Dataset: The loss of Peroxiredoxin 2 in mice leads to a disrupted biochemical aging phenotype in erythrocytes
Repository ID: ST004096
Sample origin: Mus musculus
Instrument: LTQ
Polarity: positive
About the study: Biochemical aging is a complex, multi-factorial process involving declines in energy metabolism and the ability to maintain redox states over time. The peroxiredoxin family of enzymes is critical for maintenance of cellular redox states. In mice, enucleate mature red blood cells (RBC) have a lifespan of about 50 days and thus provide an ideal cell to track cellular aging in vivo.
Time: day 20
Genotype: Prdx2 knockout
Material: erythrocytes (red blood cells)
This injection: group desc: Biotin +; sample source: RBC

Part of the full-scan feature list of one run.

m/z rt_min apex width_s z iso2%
502.3 5.54 9.6e4 2 - -
552.3 5.54 9.5e4 2 1 -
816.5 5.55 7.5e5 2 1 14
856.5 5.55 5.8e5 2 1 21
832.5 5.55 5.8e5 2 1 -
768.5 5.55 4.5e5 2 1 12
766.5 5.55 3.2e5 2 1 -
753.5 5.55 1.7e5 2 - -
391.1 5.55 1.6e5 26 - -
757.5 5.55 1.5e5 2 1 -
469.4 5.55 1.3e5 2 - -
782.5 5.55 9.7e4 2 - -
790.5 5.55 6.8e4 1 - -
496.4 5.56 5.1e5 2 1 -
464.1 5.56 4.0e5 3 1 19
518.3 5.56 3.0e5 2 1 -
756.5 5.56 1.6e5 2 - -
356.2 5.56 1.3e5 4 - -
243.3 5.56 9.2e4 2 - -
836.5 5.56 8.2e4 6 1 -
340.2 5.56 1.3e5 2 - -
463.6 5.56 8.1e4 4 - -
336.3 5.56 7.7e4 3 - -
380.2 5.56 7.5e4 2 1 -
810.5 5.57 2.3e5 7 - -
292.2 5.57 8.4e4 2 1 -
442.1 5.58 2.7e6 2 1 5
447.4 5.58 3.5e5 2 1 14
328.2 5.58 7.1e4 11 - -
834.5 5.59 3.4e5 6 1 -
346.1 5.59 1.0e5 3 - -
270.3 5.59 8.2e4 2 - -
410.9 5.59 8.5e4 3 - -
734.5 5.60 2.6e5 5 1 22
650.4 5.60 1.7e5 3 1 12
744.5 5.60 1.3e5 5 1 -
694.6 5.60 9.7e4 2 - -
731.4 5.61 3.7e5 4 1 20
412.0 5.61 1.6e5 2 1 -
723.4 5.62 1.0e5 3 1 -
724.1 5.63 9.2e4 4 1 -
404.1 5.63 7.6e4 2 1 -
439.2 5.63 3.9e5 2 1 -
891.2 5.63 6.8e4 3 1 -
456.2 5.64 1.5e7 2 1 5
461.3 5.64 2.1e6 2 1 6
497.9 5.64 3.4e5 2 1 10
723.8 5.64 9.8e4 4 1 -
898.0 5.65 1.3e5 2 - -
752.6 5.66 1.4e5 3 - -
754.9 5.66 6.9e4 2 - -
330.1 5.67 1.3e5 2 1 -
782.5 5.69 4.3e5 7 1 21
761.5 5.69 1.0e6 7 - -
781.7 5.69 2.1e5 4 - -
763.5 5.71 6.5e4 7 - -
470.2 5.71 9.8e5 2 1 6
475.4 5.71 9.1e4 2 1 -
760.5 5.73 2.2e6 7 - -
762.5 5.73 2.9e5 7 - -
757.5 5.73 7.6e4 6 - -
524.4 5.74 2.4e5 2 1 -
548.1 5.74 1.8e5 2 1 9
394.5 5.75 9.1e4 6 - -
839.6 5.76 1.1e5 3 - -
411.1 5.76 9.0e4 7 - -
440.0 5.78 2.3e5 2 1 -
370.2 5.79 1.1e5 3 - -
489.4 5.79 1.3e5 2 1 -
484.1 5.80 1.2e6 2 1 6
869.2 5.80 8.3e4 3 - -
831.9 5.81 6.5e4 3 - -
868.4 5.81 1.2e5 4 1 -
810.5 5.82 2.0e6 7 1 14
370.0 5.84 1.9e5 2 1 -
897.6 5.85 6.9e4 3 - -
768.3 5.86 7.9e4 4 1 -
832.5 5.87 8.2e5 2 1 15
180.2 5.87 6.8e4 9 - -
809.9 5.88 2.2e5 5 - -
419.1 5.88 1.3e5 9 - -
498.2 5.89 2.3e5 3 1 -
406.8 5.89 1.5e5 3 - -
407.6 5.90 5.7e5 2 - -
825.7 5.90 7.0e4 3 - -
391.0 5.90 3.6e6 2 1 5
797.4 5.90 2.4e6 3 1 10
803.0 5.90 9.0e5 2 1 14
450.0 5.90 7.5e5 2 1 5
413.3 5.90 4.6e5 2 1 7
406.2 5.90 1.4e5 2 - -
801.9 5.90 1.2e5 3 - -
405.2 5.90 8.9e4 1 - -
422.1 5.90 8.0e4 2 1 -
807.0 5.90 7.6e4 3 - -
825.3 5.91 1.1e5 4 1 -
388.0 5.92 2.2e5 2 1 -
394.4 5.92 1.2e5 4 - -
784.5 5.94 2.0e5 5 - -
101.2 5.94 7.9e4 44 - -
